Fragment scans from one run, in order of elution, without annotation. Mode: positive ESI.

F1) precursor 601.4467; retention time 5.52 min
mz,intensity
601.4438,100
509.4365,16
471.3914,14
411.3102,7
554.5024,6

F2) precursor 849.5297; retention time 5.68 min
mz,intensity
355.0703,100
371.1006,52
429.0877,42
341.0182,25
445.1195,21
223.0630,20
281.0512,20
297.0800,8
503.1059,8
415.0372,6
221.0824,5
149.0439,4
73.0462,3
667.4694,3
791.4583,3
266.9996,3
184.0728,2
147.0642,2

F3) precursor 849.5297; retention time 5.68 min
mz,intensity
371.1007,100
355.0699,79
445.1203,48
281.0509,26
429.0896,23
503.1064,16
815.2122,15
223.0630,12
297.0818,10
577.1216,9
519.1377,8
149.0431,5
341.0176,4
221.0829,3
389.1109,3
799.1851,3
267.0026,2
295.1051,2

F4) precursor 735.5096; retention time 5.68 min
mz,intensity
184.0736,100
623.5071,9
499.3147,9
169.0243,7
717.5168,6
701.5348,6
702.8775,4

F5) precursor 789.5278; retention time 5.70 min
mz,intensity
601.5259,100
789.5266,63
507.2832,53
713.0955,52
184.0684,51
231.1601,41
664.2263,35

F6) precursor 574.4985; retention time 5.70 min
mz,intensity
369.3176,100
71.0827,39
556.4036,15

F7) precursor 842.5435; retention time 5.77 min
mz,intensity
184.0724,100
783.4348,84
186.0759,29
86.0939,20
162.9542,15
621.4862,15
784.4094,10
717.5518,5

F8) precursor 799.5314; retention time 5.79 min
mz,intensity
741.4438,100
617.4533,58
450.2974,20
184.0745,15
469.4404,12
744.5452,8
617.5056,6

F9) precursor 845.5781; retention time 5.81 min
mz,intensity
184.0732,100
315.3440,42
845.5858,31
314.3443,30
309.2799,25
810.3396,13
469.3188,10
195.0562,10
339.2868,6
450.3481,5

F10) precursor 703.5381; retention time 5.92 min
mz,intensity
184.0727,100
373.1027,29
504.3076,24
573.4398,8

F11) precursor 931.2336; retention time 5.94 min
mz,intensity
931.2252,100
201.1610,27
654.5500,19
286.9898,19
359.0684,15
654.5967,15
653.5516,14
525.1570,8
344.0195,8
627.5314,8
358.0690,5
261.0355,3

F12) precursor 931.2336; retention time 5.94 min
mz,intensity
931.2244,100
187.8080,31
286.9923,30
654.5516,25
580.1100,17
653.5990,15
447.1194,14
372.1026,10
653.5433,10
358.0717,9
223.0797,9
374.1034,8
446.1163,8
375.1005,8
298.1014,8
432.0807,6

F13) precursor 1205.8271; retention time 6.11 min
mz,intensity
828.5479,100
803.5300,52
802.5376,28
854.5635,16
854.5216,5

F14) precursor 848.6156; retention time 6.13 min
mz,intensity
184.0726,100
848.6138,18
86.0960,11
784.4943,8
150.0979,5

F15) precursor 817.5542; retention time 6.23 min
mz,intensity
184.0742,100
808.4703,71
352.3188,24
503.1035,22
780.5602,20
649.5241,16
759.5787,15
675.5341,15
208.0341,13
804.5582,13
125.0991,12
631.5493,9

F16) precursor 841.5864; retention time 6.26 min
mz,intensity
783.5795,100
828.5449,70
783.4944,55
829.5417,24
658.4890,19

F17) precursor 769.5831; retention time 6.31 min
mz,intensity
184.0734,100
628.5296,16
93.0689,16
95.0840,12
565.5179,9
759.5765,7
196.0721,6
586.4866,5
586.5353,4
108.0912,3

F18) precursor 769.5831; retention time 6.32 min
mz,intensity
759.5773,100
628.5240,91
627.5234,85
86.0960,72
315.2762,71
184.0746,58

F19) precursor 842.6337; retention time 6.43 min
mz,intensity
784.5814,100
86.0959,91
184.0731,52
659.5256,36
278.2835,18
828.5567,14
660.5470,12
660.5024,9

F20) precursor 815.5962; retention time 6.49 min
mz,intensity
772.4880,100
164.0069,42
675.5211,23
674.5091,23
652.5317,21
757.5023,21

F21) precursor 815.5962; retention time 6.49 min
mz,intensity
674.5168,100
164.0062,60
165.0133,38
531.2686,36
772.4879,30
652.5386,22
444.2638,14
673.5220,9

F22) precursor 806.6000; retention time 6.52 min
mz,intensity
184.0741,100
756.5536,23
651.5466,11
665.5264,10

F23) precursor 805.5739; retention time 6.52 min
mz,intensity
184.0735,100
184.8529,14

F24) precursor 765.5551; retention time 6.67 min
mz,intensity
723.4932,100
625.5247,84
164.0063,60
120.9659,45
145.9983,40
707.4995,34
219.1025,32
765.5437,23
624.5104,20
184.0740,15
158.1042,13
737.0142,10
625.8697,7

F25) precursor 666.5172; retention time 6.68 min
mz,intensity
666.5137,100
610.4051,9
147.1181,8
611.4053,4
553.3365,3
311.2346,3
554.3398,3
401.0477,3
497.2653,3
263.2386,2

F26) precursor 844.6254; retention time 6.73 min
mz,intensity
844.6144,100
785.5440,62
786.5919,22
671.5001,19
184.0741,17
475.3014,15
787.6058,15
784.5667,12
301.2119,11
164.0078,11
240.1007,9
793.5146,8
783.5129,7
661.5488,5

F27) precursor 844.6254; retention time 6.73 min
mz,intensity
844.6154,100
553.3798,22
785.5529,17
573.4821,15
786.5992,15
659.5912,11
810.5936,10
661.5405,9
812.5969,8
683.6298,7
827.6274,5

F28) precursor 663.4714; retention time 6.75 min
mz,intensity
607.3903,100
495.2664,75
551.3287,71
552.3342,18
496.2657,13
439.2017,10
608.3886,8
608.5736,8
383.1427,6
81.0692,3
314.2746,3

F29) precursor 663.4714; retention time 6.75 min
mz,intensity
607.3918,100
495.2630,37
551.3293,22
608.3999,8
646.5417,8
333.2816,7
552.3271,7
319.2125,6
334.2789,4
388.2968,4
523.3988,4
351.2271,3
439.2030,2
605.6675,2
658.2167,2

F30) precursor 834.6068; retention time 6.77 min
mz,intensity
834.5971,100
184.0714,41
185.0747,13
60.0812,7
86.0961,6

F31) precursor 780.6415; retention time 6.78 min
mz,intensity
184.0726,100
393.3110,30
639.5692,29
722.5521,28
598.5565,22
589.5618,22
146.9786,21
639.5278,15
597.4855,13
721.4701,11
589.0932,5

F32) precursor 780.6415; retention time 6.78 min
mz,intensity
780.6320,100
184.0734,74
618.5701,49
600.5703,33
640.5814,23
616.5038,15

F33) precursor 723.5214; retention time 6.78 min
mz,intensity
641.5097,100
642.5136,20
221.2315,19
95.0855,7
664.4568,5
707.3451,4

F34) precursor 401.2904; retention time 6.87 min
mz,intensity
401.2873,100
85.0297,15
283.2607,9
85.1013,5

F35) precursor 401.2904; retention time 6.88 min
mz,intensity
401.2880,100
201.1102,28

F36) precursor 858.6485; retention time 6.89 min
mz,intensity
858.6447,100
184.0716,60
625.5154,24
799.5026,15
841.6400,14
66.9383,11
517.2773,9
184.9823,8
695.5926,8
183.1000,7
679.6428,3

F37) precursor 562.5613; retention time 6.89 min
mz,intensity
562.5573,100
145.0092,37
517.4622,36
147.1183,33
237.1120,28
266.2829,18
544.5462,17
282.2825,12

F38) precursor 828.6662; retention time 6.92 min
mz,intensity
184.0734,100
666.6342,22
86.0942,19
648.6245,17
769.4835,11
687.5872,8
389.2996,8
667.6448,7
628.6003,7
645.4930,7
810.6759,6
813.5561,6
185.0765,5
385.3657,5
475.3131,5
229.1589,5
318.3039,5
347.2946,5

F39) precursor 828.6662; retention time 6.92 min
mz,intensity
184.0729,100
666.6374,89
810.6738,31
60.0444,30
489.0597,21
762.6470,13
197.0789,13
750.7612,12
648.6307,11
557.2856,10
531.3987,8
175.1120,8
478.3915,6
591.0690,6
295.0984,5
554.5059,5
645.4905,4
340.1316,4

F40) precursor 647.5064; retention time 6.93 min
mz,intensity
647.4991,100
629.6086,28
327.2921,12
105.0681,8
79.0543,8
283.2362,5
265.2664,4
179.0991,4

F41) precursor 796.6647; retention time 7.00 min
mz,intensity
497.4031,100
496.3968,51
184.0720,40
655.5567,28
692.5176,22
177.0089,22
523.4366,21
618.6093,18
397.3169,17
607.5453,15
164.0061,14
737.5660,12
229.1734,7
264.2670,4

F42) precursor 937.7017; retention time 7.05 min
mz,intensity
937.6892,100
355.0653,16
329.1586,15
698.0630,12
822.6268,10
311.2372,10
622.4856,8
650.5272,8
286.2288,6

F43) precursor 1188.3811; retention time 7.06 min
mz,intensity
1188.3773,100
355.0692,53
371.1024,46
429.0889,40
605.5074,39
606.5134,39
503.1094,35
1111.2909,33
281.0501,29
519.1362,28
221.0821,26
369.0852,20
445.1266,18
341.0229,17
475.0353,12
430.0941,11
357.0731,10
873.2001,10

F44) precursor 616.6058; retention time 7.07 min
mz,intensity
616.6053,100
599.4416,55
133.0864,47
556.4723,22
581.5428,12
397.2394,9
264.2704,9
415.2481,9
251.2539,7
341.3076,6
227.1874,3
313.2741,3

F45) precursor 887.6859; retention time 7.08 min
mz,intensity
887.6741,100
852.7159,21
627.5295,14
633.5002,14
828.6103,11
143.0822,9
605.4635,8
559.4383,6
829.5472,4
563.4517,3
830.5830,3

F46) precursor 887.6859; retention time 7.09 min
mz,intensity
887.6744,100
852.7143,36
131.0800,20
639.0882,8
616.4825,8
853.7294,6
806.6526,6
611.4721,6
574.4865,6
586.4949,5
870.7260,5
869.7060,5
572.4804,4
573.4830,3
245.2240,3
597.4830,3

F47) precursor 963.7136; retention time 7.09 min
mz,intensity
355.0710,100
429.0865,74
256.1210,33
207.0289,32
905.5256,29
281.0482,29
379.2161,26
503.1038,25
580.5344,24
618.5197,21
616.4935,20
627.4878,17
683.4473,14
788.6467,14
649.5670,10
342.0076,8

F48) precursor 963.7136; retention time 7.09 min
mz,intensity
963.7045,100
199.1459,12
343.2135,6
600.4889,4
639.0673,4
713.5662,4
687.5013,4
741.5577,3
945.7634,3
490.0449,2
927.7446,2

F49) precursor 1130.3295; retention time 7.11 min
mz,intensity
371.0998,100
429.0881,58
223.0666,26
445.1189,23
355.0696,17
261.1796,15
281.0490,11
372.1047,11
430.0867,11
341.0246,8
356.0604,7
236.1237,7
563.0659,6
1130.3361,6
73.0479,5
565.1910,5
446.1279,3

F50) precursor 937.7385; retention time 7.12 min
mz,intensity
319.2587,100
263.2389,94
356.0730,76
537.4004,67
296.2438,66
415.0733,65
579.5288,58
62.9814,57
268.2153,56
619.7400,56
659.4688,55
123.1170,53
778.6169,49
902.7260,47
818.6073,40
283.0447,40
269.1717,35
605.5501,34

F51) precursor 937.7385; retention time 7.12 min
mz,intensity
937.7385,100
902.7347,39
286.3130,31
917.6050,29
503.1136,28
639.5651,20
237.0810,19
597.4738,19
617.4990,18
345.2659,17
367.2244,11
618.5005,10
624.5085,9
221.0832,6

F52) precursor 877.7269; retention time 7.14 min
mz,intensity
153.1284,100
64.9766,72
283.0562,40
341.0565,38
785.6827,37
201.0689,31
579.5303,28
585.4797,27
613.4865,19
586.4558,15
463.3414,14
821.6743,14
221.0876,13
861.7012,13
859.7347,12

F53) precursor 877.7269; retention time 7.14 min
mz,intensity
184.0719,100
589.5027,61
621.4934,40
605.4722,38
802.6894,36
551.5040,32
448.3050,32
595.4693,30
736.6406,27
210.1357,26
578.5120,23
603.5234,20
586.4568,16
465.3809,12
649.5210,8

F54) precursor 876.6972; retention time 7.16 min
mz,intensity
876.6847,100
267.0314,12
206.1652,11
247.2423,11
283.2084,11
539.4159,10
308.2239,9
184.0747,9
840.8110,8
551.4951,6
415.0298,6
146.9804,6
485.3172,5
574.4810,4

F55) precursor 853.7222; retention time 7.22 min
mz,intensity
608.4377,100
425.2680,67
579.5240,38
407.2789,38
463.4052,31
184.0746,31
291.2192,26
736.6371,22
445.1112,15
395.3596,15

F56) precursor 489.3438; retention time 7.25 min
mz,intensity
489.3420,100
453.2236,20
401.9820,17
448.3619,12
233.1596,10
97.1006,4

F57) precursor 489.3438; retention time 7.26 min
mz,intensity
489.3403,100
341.1028,28
447.3762,12

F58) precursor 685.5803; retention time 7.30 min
mz,intensity
685.5749,100
667.6699,27
467.4064,10
73.0286,6

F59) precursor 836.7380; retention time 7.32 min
mz,intensity
571.4766,100
563.4687,84
591.4958,83
602.5187,76
778.6093,71
137.1306,66
537.3929,66
591.4416,60
147.1154,59
539.4066,57
184.0722,56
159.1139,55
541.4220,55
193.1535,54
261.1454,54
569.4609,54
187.1426,50
592.4952,46

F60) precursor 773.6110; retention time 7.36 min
mz,intensity
773.6029,100
76.0758,12
675.5274,4
475.3737,4

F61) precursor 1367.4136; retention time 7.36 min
mz,intensity
371.1002,100
355.0682,52
445.1202,45
372.0995,22
281.0514,18
341.0153,16
430.0912,14
429.0943,13
446.1217,11
652.1501,10
534.0778,8
73.0472,8
504.1099,7
415.0335,5
297.0789,5
520.1414,4

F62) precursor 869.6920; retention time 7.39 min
mz,intensity
184.0735,100
86.0955,35
765.5655,14
628.5524,12
613.4887,12
73.0481,12
590.4120,12
567.4474,11
264.2666,11
571.4653,10
91.0529,9
672.6733,8
320.2329,8
589.4073,7
810.6354,6
674.6686,5

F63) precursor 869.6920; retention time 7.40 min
mz,intensity
184.0716,100
852.7324,53
672.6582,45

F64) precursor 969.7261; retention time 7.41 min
mz,intensity
342.2372,100
934.7924,69
122.0812,54
573.7883,52
666.5112,46
554.7758,36
603.5332,22

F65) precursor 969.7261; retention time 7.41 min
mz,intensity
270.3128,100
123.0799,64
95.0868,56
515.5079,33
967.7441,23
935.7823,22

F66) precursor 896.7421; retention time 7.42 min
mz,intensity
896.7379,100
277.2202,19
837.6880,10
133.0881,8
601.5206,7
609.5027,6
464.3024,5
617.4462,4
618.4556,3
838.6426,3
577.5204,3
239.2383,2
594.4536,2

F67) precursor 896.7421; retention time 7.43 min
mz,intensity
896.7377,100
165.1270,10
879.7464,9
615.4963,3
641.5151,3

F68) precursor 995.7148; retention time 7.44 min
mz,intensity
995.7093,100
221.0855,29
651.4963,14
369.1199,13
295.1037,13
297.1119,9
351.2302,9
296.0996,7
371.1215,7
913.7365,6
147.0652,5
75.0544,4
663.4739,2

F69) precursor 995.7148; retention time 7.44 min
mz,intensity
995.7067,100
369.1201,38
223.0760,21
297.0992,17
634.5752,14
370.1182,13
147.0643,13
121.0514,12
281.0470,10
910.6768,8
351.2248,5

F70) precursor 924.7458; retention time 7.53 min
mz,intensity
173.1336,100
907.7231,63
432.0887,31

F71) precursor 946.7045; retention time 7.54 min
mz,intensity
946.6928,100
597.4798,92
633.5688,70
603.5353,40
205.1260,39
598.4881,38
338.2786,28
575.4998,11

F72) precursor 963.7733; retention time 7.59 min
mz,intensity
429.0896,100
227.0880,68
355.0718,65
281.0505,58
837.6482,13

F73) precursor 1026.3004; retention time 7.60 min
mz,intensity
371.1013,100
355.0724,26
445.1202,22
356.0725,15
429.0988,13
447.1091,11
266.9991,9
223.0606,7
354.7750,7
281.0525,7
295.1087,6
372.0959,6
577.1157,5
630.7570,3
521.1327,3
519.1361,3

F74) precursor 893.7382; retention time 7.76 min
mz,intensity
531.3976,100
161.0972,89
621.4931,87
227.1788,69
549.4849,59
283.1846,50
449.3766,37
649.5249,37
311.2579,32
551.4969,23
877.7489,18
597.4851,16
595.4780,15

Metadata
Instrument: 6560 Q-TOF LC/MS
Study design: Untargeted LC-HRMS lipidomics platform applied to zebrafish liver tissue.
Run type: pooled QC
Title: Lipidomics of zebrafish liver tissues
